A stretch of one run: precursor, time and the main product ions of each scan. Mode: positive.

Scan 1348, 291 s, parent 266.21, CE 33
208.12	30
219.28	28
220.24	25
224.08	17
233.15	28
234.10	26
247.17	37
248.08	49
249.19	100
251.12	47

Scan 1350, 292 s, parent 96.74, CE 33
95.92	100
96.99	54

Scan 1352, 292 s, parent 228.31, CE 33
109.02	4
151.09	4
159.00	3
175.10	59
176.27	4
193.07	100
194.11	4
210.24	40
211.19	83
212.18	4

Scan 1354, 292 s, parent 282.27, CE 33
250.21	100
251.28	11

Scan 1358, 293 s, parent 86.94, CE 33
68.94	2
86.96	100

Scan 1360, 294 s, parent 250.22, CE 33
137.05	70
173.10	50
203.08	26
216.99	28
217.98	25
222.28	25
223.05	27
231.09	98
232.14	90
233.12	100

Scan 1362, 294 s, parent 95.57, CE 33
94.86	38
95.86	100

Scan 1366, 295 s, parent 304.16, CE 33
90.96	3
111.03	2
122.01	10
199.16	25
212.33	24
267.22	6
273.21	3
285.29	30
286.37	40
287.05	100

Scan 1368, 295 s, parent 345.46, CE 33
291.31	7
298.58	8
301.27	6
303.35	8
309.23	14
310.28	5
312.07	6
326.25	17
327.24	100
328.24	28

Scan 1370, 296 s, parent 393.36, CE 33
149.00	1
361.41	100
362.40	18

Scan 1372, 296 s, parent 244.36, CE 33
84.91	2
197.99	1
199.04	1
200.13	1
211.10	1
215.01	1
225.31	5
226.30	100
227.30	18

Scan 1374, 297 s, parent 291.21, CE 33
135.07	4
151.16	10
179.08	9
189.18	8
197.14	100
207.07	40
217.14	4
234.99	3
255.25	4
273.13	10

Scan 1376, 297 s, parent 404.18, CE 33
281.13	2
369.19	2
387.32	100

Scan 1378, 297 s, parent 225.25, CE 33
82.98	3
99.98	100
101.00	5
143.03	7
207.03	4

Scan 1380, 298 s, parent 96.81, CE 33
69.04	1
96.94	100

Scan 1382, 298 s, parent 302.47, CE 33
87.87	2
102.01	6
105.92	8
245.20	1
258.26	7
284.39	100
285.44	20

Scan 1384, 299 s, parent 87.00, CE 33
68.96	1
86.96	100

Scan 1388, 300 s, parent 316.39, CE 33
105.94	100
107.01	4
134.92	2
256.37	3
261.04	2
272.31	2
280.35	3
297.01	2
298.35	58
299.31	15

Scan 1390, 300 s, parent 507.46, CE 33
203.00	8
309.13	1
327.35	100
328.28	17
329.33	18
330.36	4
345.27	1
421.39	3
489.07	3
489.71	1

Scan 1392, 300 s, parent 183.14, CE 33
104.86	100
105.92	6
134.11	5
135.01	7
136.05	2
137.15	1
149.87	4
164.19	1
165.16	5

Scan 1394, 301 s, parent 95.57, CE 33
94.92	37
95.93	100

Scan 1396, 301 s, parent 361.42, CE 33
219.08	100
220.11	10
283.41	2
298.43	14
299.53	4
301.12	2
315.36	4
325.23	3
343.21	94
344.22	15

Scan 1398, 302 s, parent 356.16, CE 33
161.04	7
195.06	16
196.99	100
285.02	6
303.27	22
321.26	27
325.32	36
337.27	11
337.98	66
339.24	4

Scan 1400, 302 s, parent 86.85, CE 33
68.97	1
86.86	100

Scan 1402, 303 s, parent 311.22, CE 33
237.14	33
255.14	49
293.13	100

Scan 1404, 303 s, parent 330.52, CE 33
102.05	3
105.90	6
276.30	2
286.36	5
287.37	1
293.29	1
294.26	15
295.37	3
312.51	100
313.54	19

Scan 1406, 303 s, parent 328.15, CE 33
257.38	2
275.23	32
293.24	100
309.31	2
310.21	2
311.23	2

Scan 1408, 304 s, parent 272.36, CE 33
174.14	78
175.09	5
199.14	17
200.13	2
214.09	100
215.18	27
216.24	3
254.17	3
255.17	2
257.28	2

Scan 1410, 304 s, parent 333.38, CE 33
263.26	73
264.18	13
277.04	9
284.40	4
287.12	4
297.18	3
299.42	4
314.51	20
315.31	100
316.22	17

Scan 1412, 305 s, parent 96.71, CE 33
95.86	100
97.03	33

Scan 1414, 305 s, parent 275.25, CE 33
119.00	17
123.11	13
133.06	12
173.06	19
187.05	12
201.18	12
213.21	21
239.22	38
256.67	17
257.28	100

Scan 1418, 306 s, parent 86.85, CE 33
68.97	1
86.84	100

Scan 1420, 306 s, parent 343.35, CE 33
189.13	21
245.35	7
259.22	5
275.21	6
284.35	8
297.23	3
307.31	6
311.16	5
325.24	100
326.32	24

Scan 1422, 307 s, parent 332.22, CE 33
149.02	14
313.37	2
314.95	100

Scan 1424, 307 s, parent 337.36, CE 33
223.00	21
267.64	15
277.30	39
287.13	16
301.35	23
304.30	29
305.05	28
306.54	26
318.08	15
319.08	100

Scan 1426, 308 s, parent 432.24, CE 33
295.27	2
397.27	2
415.30	100

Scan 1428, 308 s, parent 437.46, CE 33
209.11	3
231.09	2
259.12	2
303.21	100
304.27	19
377.40	4
407.40	6
418.28	5
419.30	13
420.52	3

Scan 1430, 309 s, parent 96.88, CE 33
95.87	100
96.85	43

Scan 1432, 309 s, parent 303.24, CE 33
161.05	6
163.09	10
181.06	6
227.30	15
229.26	5
243.19	9
245.20	11
257.28	15
267.33	18
285.23	100

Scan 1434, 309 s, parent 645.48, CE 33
381.28	3
395.36	3
483.46	100
484.41	21

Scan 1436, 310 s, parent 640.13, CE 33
239.17	4
253.14	7
340.93	10
354.85	8
442.95	100
478.16	4

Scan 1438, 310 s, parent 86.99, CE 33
85.89	11
86.91	100

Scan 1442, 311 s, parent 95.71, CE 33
94.97	29
95.97	100

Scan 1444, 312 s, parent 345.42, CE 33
174.94	6
247.28	21
272.11	5
309.03	13
313.08	7
317.25	6
325.33	5
326.62	26
327.34	100
328.37	24

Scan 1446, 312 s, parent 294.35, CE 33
221.06	81
226.92	6
233.02	1
275.30	3
276.85	100
277.53	1

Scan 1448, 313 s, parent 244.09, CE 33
151.16	4
153.02	15
190.88	100
207.11	2
208.04	12
209.18	8
211.18	3
225.24	20
226.04	23
227.20	6

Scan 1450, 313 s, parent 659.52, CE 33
395.31	5
396.37	1
497.42	100
498.46	21
557.29	2

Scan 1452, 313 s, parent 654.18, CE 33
253.04	12
354.35	3
354.97	20
456.42	25
457.12	100
492.27	4

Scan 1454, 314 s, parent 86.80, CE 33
85.83	6
86.91	100

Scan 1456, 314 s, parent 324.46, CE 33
100.00	27
221.19	10
244.24	9
280.44	9
286.39	10
287.38	24
288.41	20
305.32	31
306.39	100
307.35	16

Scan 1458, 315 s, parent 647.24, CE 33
287.37	2
305.60	1
306.50	3
322.26	3
323.32	53
324.34	100
325.40	3
465.37	2

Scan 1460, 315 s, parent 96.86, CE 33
95.83	100
96.90	35

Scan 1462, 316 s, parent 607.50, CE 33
473.49	2
515.53	2
547.43	100
548.47	39
575.42	6
576.45	2
579.46	2

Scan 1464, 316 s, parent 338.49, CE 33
149.20	5
212.14	5
226.31	6
240.22	7
254.20	6
268.32	6
303.34	72
304.36	10
321.43	100
322.46	12

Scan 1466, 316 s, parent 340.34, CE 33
203.17	8
243.09	12
261.25	28
269.22	11
287.15	45
304.46	43
305.32	10
321.67	18
322.30	100
323.33	8

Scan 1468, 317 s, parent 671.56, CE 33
259.18	1
347.28	3
365.24	8
366.34	1
421.42	5
509.53	100
510.49	25

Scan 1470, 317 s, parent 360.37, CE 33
163.09	17
297.34	6
301.40	2
302.30	1
327.30	2
341.65	9
342.40	10
343.10	100

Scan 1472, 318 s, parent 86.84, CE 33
85.98	6
86.92	100

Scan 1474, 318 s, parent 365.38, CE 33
243.18	100
244.10	10
297.10	4
315.33	3
319.33	4
332.18	3
333.30	5
346.57	3
347.26	7
348.48	4

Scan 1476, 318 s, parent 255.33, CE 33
99.83	1
130.05	100
131.05	7
156.02	13

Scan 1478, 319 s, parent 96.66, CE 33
95.85	100
97.01	38

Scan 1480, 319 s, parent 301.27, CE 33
170.99	7
217.05	2
245.07	100
246.19	12
255.37	5
268.93	2
283.20	7
284.15	3

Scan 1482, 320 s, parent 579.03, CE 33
301.17	100
509.39	5
510.51	2

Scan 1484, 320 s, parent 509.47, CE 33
185.13	20
203.05	86
259.20	77
260.22	11
347.34	100
348.25	13
373.21	10
440.20	8
491.58	21
499.68	9

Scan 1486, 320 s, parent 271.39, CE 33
147.00	33
159.19	23
161.06	33
163.23	30
175.18	37
187.12	34
189.09	27
201.11	60
215.25	100
229.22	35

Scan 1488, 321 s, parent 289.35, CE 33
133.00	3
135.09	3
146.99	3
161.22	3
201.23	4
215.21	7
229.19	3
231.22	7
245.28	5
271.18	100

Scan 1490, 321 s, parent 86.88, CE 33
54.91	1
68.98	1
86.85	100

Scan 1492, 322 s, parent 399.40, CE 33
142.97	2
199.10	30
200.20	2
225.15	1
243.18	1
299.19	100
300.21	7
342.28	1

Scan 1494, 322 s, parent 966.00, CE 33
405.26	2
519.48	7
520.55	2
525.58	3
681.49	100
682.54	30
687.58	42
688.61	11
803.82	9
804.82	4

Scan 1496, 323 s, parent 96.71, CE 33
95.96	100
96.96	18

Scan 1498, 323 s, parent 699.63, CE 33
347.23	2
357.41	2
365.28	5
421.36	2
429.50	3
537.39	100
538.51	28
681.41	1

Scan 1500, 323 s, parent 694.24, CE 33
243.39	9
261.29	12
335.38	19
353.31	68
479.20	2
497.49	100
513.79	4
514.77	37
659.43	46
676.74	7

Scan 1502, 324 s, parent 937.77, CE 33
405.36	3
497.54	6
519.43	7
659.51	89
660.63	20
681.59	100
682.64	30
775.77	12
776.83	6
901.92	3

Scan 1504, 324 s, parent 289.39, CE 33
133.05	5
135.09	6
147.11	3
161.16	5
179.22	4
201.27	5
215.19	7
231.24	31
245.18	11
271.28	100

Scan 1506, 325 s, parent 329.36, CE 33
272.96	1
311.36	100
312.32	17

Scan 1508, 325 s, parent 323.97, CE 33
99.86	34
277.36	12
280.43	13
286.40	12
287.30	27
288.48	12
291.12	63
305.27	90
306.35	100
308.66	16

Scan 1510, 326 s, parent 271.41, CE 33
147.02	42
149.02	26
159.17	25
161.08	34
173.05	30
187.13	40
189.14	26
201.15	53
215.24	100
229.20	35

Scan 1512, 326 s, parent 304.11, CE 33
110.94	2
198.97	20
271.36	1
285.24	2
286.80	100

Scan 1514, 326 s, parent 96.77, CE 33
95.91	100
96.92	17

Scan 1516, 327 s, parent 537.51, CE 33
185.11	28
202.95	83
259.02	100
281.20	50
298.94	19
375.33	72
376.40	23
503.96	20
519.07	61
520.00	25

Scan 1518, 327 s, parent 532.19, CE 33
243.23	9
261.34	15
335.27	15
353.36	96
463.22	2
479.47	2
497.42	100
513.46	3
514.57	3
515.30	15

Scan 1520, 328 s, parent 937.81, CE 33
405.22	3
497.50	4
519.58	7
520.61	2
659.66	55
660.66	16
681.49	100
682.53	32
775.68	9
776.72	4

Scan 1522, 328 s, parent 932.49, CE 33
287.07	39
313.36	28
573.68	30
591.37	100
603.69	25
631.66	64
877.94	37
895.80	78
896.79	48
897.70	28

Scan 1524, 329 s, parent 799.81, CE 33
519.48	86
520.48	22
521.49	100
522.58	20
763.32	1

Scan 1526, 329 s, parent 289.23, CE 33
133.09	6
135.06	5
161.08	5
165.10	4
201.21	4
215.19	7
231.21	22
233.17	4
245.32	9
271.22	100

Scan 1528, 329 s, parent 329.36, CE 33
148.14	3
187.10	4
210.92	4
270.56	2
282.44	16
296.55	5
299.11	3
310.64	17
311.32	100
312.27	13

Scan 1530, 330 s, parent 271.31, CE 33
147.07	32
159.09	32
161.09	23
173.15	44
175.11	21
187.08	46
189.14	32
201.23	65
215.17	100
229.21	40

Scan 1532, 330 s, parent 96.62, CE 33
95.87	100
97.05	17

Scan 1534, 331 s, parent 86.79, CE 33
68.96	1
86.85	100

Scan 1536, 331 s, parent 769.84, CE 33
491.46	100
492.46	19
519.44	39
520.54	9

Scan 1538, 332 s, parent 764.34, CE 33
307.44	3
335.30	5
475.48	2
493.60	4
511.41	3
567.62	19
585.67	100
729.28	3
729.95	2
733.70	4

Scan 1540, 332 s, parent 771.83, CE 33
491.42	100
492.38	74
493.40	13
494.51	2
519.46	31
520.47	33
521.39	7

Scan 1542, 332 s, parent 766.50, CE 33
307.41	3
335.37	6
475.70	2
493.58	3
567.67	15
568.70	9
585.61	100
586.60	52
729.59	6
730.63	3

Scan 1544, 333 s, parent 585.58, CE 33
309.22	8
461.49	8
475.48	21
487.52	8
493.54	45
494.56	15
511.66	21
529.54	7
567.57	100
568.74	26

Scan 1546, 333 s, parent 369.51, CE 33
135.04	59
147.06	54
161.09	92
189.21	59
203.22	55
233.32	71
243.32	100
257.21	60
259.27	62
287.41	55

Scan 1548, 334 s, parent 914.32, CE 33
283.12	2
575.77	4
595.69	4
597.74	2
877.79	100
878.87	58
879.83	2
894.83	4
895.78	5
896.74	2

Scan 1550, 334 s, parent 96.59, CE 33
95.96	100
96.89	12

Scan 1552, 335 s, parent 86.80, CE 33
85.97	4
86.88	100

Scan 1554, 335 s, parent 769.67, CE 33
491.48	100
492.54	19
519.43	39
520.48	9

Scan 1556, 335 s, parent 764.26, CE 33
281.07	5
283.16	7
335.31	6
337.48	3
493.57	5
505.20	3
507.23	4
567.69	17
585.59	100
729.54	7

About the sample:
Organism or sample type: Nicotiana tabacum
Sample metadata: material: leaf; strain: White Burley; method: LC-MS positive ion mode, Thermo LTQ
Project: M-CMV infected Nicotiana tabacum
